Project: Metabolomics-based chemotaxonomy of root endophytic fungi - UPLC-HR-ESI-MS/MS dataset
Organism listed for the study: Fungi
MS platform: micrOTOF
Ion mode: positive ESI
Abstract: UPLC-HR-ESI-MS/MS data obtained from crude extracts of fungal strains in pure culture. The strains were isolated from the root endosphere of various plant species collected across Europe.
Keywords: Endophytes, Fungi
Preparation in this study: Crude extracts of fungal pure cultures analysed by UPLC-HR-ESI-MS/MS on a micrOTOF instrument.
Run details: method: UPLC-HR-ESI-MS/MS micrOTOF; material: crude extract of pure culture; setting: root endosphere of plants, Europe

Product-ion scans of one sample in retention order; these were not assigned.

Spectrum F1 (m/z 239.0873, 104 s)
105.0480 477
105.0546 513
107.0953 432
111.0348 423
111.0415 999
111.0482 873
111.0548 441
113.9649 576
115.0318 693
115.0386 612
120.0788 522
120.0857 486
130.9770 495
130.9843 459

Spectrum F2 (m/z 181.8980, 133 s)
95.0401 298
95.0463 498
95.0525 515
95.0587 295
97.0254 444
97.0316 362
100.0640 488
100.0704 999
100.0767 975
100.0831 471
105.0350 291
105.0415 511
105.0480 427
115.0522 295

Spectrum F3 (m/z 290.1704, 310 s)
111.0347 456
111.0414 346
115.9531 708
115.9600 865
115.9668 574
127.0385 385
133.9591 401
133.9665 566
133.9738 385
138.9966 338
139.0265 409
139.0340 976
139.0415 999
139.0490 456

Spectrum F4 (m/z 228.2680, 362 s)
100.0703 166
103.0527 143
114.0869 999
115.9531 138
158.9133 138
181.0761 205
183.0470 152
184.0451 219
184.0709 185
185.0631 224
199.0817 290
206.0868 162
212.0554 913
228.2700 861
